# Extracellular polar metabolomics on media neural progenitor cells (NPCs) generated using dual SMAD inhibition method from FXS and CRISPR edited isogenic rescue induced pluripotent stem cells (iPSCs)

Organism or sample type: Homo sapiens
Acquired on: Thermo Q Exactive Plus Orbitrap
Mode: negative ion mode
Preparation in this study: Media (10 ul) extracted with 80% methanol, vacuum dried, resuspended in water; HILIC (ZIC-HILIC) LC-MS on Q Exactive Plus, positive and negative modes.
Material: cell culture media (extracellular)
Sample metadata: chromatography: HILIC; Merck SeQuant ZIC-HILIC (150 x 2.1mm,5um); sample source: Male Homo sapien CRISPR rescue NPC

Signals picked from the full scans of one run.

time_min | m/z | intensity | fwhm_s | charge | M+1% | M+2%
0.13 | 91.029 | 1.4e6 | 6 | - | - | -
0.13 | 131.035 | 7.6e5 | 9 | - | - | -
0.23 | 94.979 | 8.7e6 | 7 | - | - | -
0.25 | 106.040 | 1.1e7 | 7 | - | - | -
0.30 | 94.979 | 8.7e6 | 4 | - | - | -
0.32 | 134.046 | 6.5e6 | 136 | - | - | -
0.35 | 172.957 | 3.1e6 | 7 | - | - | -
0.40 | 128.034 | 1.0e6 | 74 | - | - | -
0.44 | 131.035 | 1.4e6 | 9 | - | - | -
0.47 | 91.029 | 2.0e6 | 19 | 1 | 5 | -
0.47 | 120.056 | 1.3e6 | 22 | 1 | 7 | -
0.56 | 94.979 | 8.7e6 | 10 | - | - | -
0.56 | 91.029 | 1.2e6 | 6 | - | - | -
0.59 | 132.056 | 2.2e6 | 6 | - | - | -
0.66 | 131.035 | 1.0e6 | 12 | - | - | -
0.68 | 109.039 | 2.3e6 | 6 | - | - | -
0.73 | 106.040 | 1.2e7 | 7 | - | - | -
0.76 | 91.029 | 1.7e6 | 13 | - | - | -
0.76 | 131.035 | 1.2e6 | 9 | - | - | -
0.78 | 132.056 | 2.9e6 | 12 | - | - | -
0.78 | 125.023 | 1.0e6 | 95 | - | - | -
0.80 | 94.979 | 8.8e6 | 14 | - | - | -
0.83 | 172.957 | 3.1e6 | 29 | - | - | -
0.88 | 91.029 | 1.1e6 | 12 | - | - | -
1.14 | 106.040 | 1.8e7 | 14 | - | - | -
1.14 | 83.024 | 5.1e6 | 13 | 1 | 4 | -
1.14 | 132.056 | 4.0e6 | 27 | - | - | -
1.14 | 109.039 | 3.9e6 | 9 | 1 | 7 | -
1.14 | 91.029 | 2.4e6 | 16 | 1 | 5 | -
1.14 | 82.028 | 1.8e6 | 9 | - | - | -
1.14 | 120.056 | 1.6e6 | 46 | 1 | 7 | -
1.14 | 131.035 | 1.5e6 | 6 | 1 | 6 | -
1.14 | 90.008 | 8.9e5 | 125 | - | - | -
1.14 | 108.019 | 8.4e5 | 6 | - | - | -
1.14 | 99.019 | 8.4e5 | 7 | - | - | -
1.26 | 131.035 | 8.1e5 | 6 | - | - | -
1.29 | 172.957 | 3.6e6 | 30 | - | - | -
1.33 | 109.039 | 2.7e6 | 13 | - | - | -
1.33 | 131.035 | 1.3e6 | 6 | - | - | -
1.41 | 94.979 | 8.5e6 | 7 | 1 | 1 | -
1.43 | 91.029 | 1.9e6 | 19 | - | - | -
1.43 | 118.040 | 1.6e6 | 25 | 1 | 8 | -
1.43 | 121.051 | 1.5e6 | 49 | - | - | -
1.45 | 94.979 | 8.6e6 | 6 | 1 | 1 | -
1.48 | 109.039 | 2.7e6 | 6 | - | - | -
1.48 | 82.028 | 1.2e6 | 13 | - | - | -
1.50 | 131.035 | 9.1e5 | 7 | - | - | -
1.60 | 172.957 | 3.9e6 | 19 | - | - | -
1.62 | 94.979 | 8.8e6 | 23 | - | - | -
1.62 | 131.035 | 9.7e5 | 9 | - | - | -
1.65 | 106.040 | 1.1e7 | 16 | - | - | -
1.65 | 82.028 | 1.2e6 | 62 | - | - | -
1.65 | 128.034 | 9.3e5 | 36 | - | - | -
1.74 | 116.927 | 1.1e6 | 10 | - | - | -
1.77 | 131.035 | 8.0e5 | 9 | - | - | -
1.84 | 311.169 | 3.0e6 | 9 | 1 | 19 | 5
1.84 | 265.148 | 4.7e6 | 7 | 1 | 13 | 4
1.84 | 297.153 | 3.1e6 | 7 | 1 | 16 | 5
1.86 | 131.035 | 1.1e6 | 7 | - | - | -
1.89 | 106.040 | 9.8e6 | 6 | - | - | -
1.93 | 248.080 | 3.0e6 | 10 | 2 | 27 | -
1.94 | 236.096 | 2.2e6 | 8 | 1 | 10 | 5
1.94 | 374.245 | 7.5e5 | 9 | 1 | 22 | 3
1.96 | 109.039 | 2.9e6 | 48 | - | - | -
1.96 | 91.029 | 1.7e6 | 14 | - | - | -
1.98 | 199.170 | 7.8e5 | 10 | 1 | 13 | -
2.08 | 209.094 | 7.0e5 | 9 | - | - | -
2.13 | 91.029 | 1.7e6 | 10 | - | - | -
2.13 | 131.035 | 1.4e6 | 9 | - | - | -
2.13 | 157.122 | 1.2e6 | 16 | 1 | 10 | -
2.18 | 143.107 | 2.8e7 | 9 | 1 | 8 | -
2.22 | 131.035 | 1.0e6 | 6 | - | - | -
2.30 | 131.035 | 1.2e6 | 6 | 1 | 8 | -
2.32 | 391.286 | 8.9e5 | 9 | 1 | 27 | 4
2.34 | 207.012 | 1.2e6 | 7 | 1 | 10 | -
2.40 | 285.126 | 7.0e5 | 6 | 1 | 15 | -
2.42 | 129.055 | 3.0e7 | 9 | 1 | 6 | 1
2.42 | 213.963 | 4.2e6 | 7 | 1 | 8 | 8
2.42 | 172.957 | 3.1e6 | 20 | - | - | -
2.42 | 112.984 | 1.8e6 | 11 | - | - | -
2.44 | 120.900 | 1.1e7 | 4 | - | - | -
2.44 | 83.024 | 2.0e6 | 6 | - | - | -
2.44 | 115.075 | 7.5e5 | 9 | - | - | -
2.46 | 122.897 | 1.7e6 | 6 | - | - | -
2.49 | 160.896 | 1.2e7 | 11 | 1 | 3 | 102
2.49 | 164.890 | 4.4e6 | 11 | - | - | -
2.49 | 132.056 | 3.0e6 | 36 | - | - | -
2.49 | 131.035 | 1.3e6 | 7 | - | - | -
2.49 | 222.897 | 1.2e6 | 11 | - | - | -
2.49 | 224.894 | 1.2e6 | 11 | - | - | -
2.51 | 116.906 | 4.4e7 | 11 | 1 | 1 | 100
2.51 | 120.900 | 1.5e7 | 9 | 1 | 2 | -
2.51 | 172.957 | 4.2e6 | 9 | - | - | -
2.51 | 125.023 | 8.9e5 | 20 | 1 | 7 | -
2.56 | 135.044 | 2.5e6 | 23 | 1 | 9 | -
2.61 | 94.979 | 8.8e6 | 16 | - | - | -
2.61 | 180.033 | 1.4e6 | 16 | 1 | 6 | 6
2.63 | 131.035 | 9.2e5 | 6 | - | - | -
2.65 | 134.046 | 6.1e6 | 37 | - | - | -
2.68 | 154.946 | 1.9e6 | 20 | - | - | -
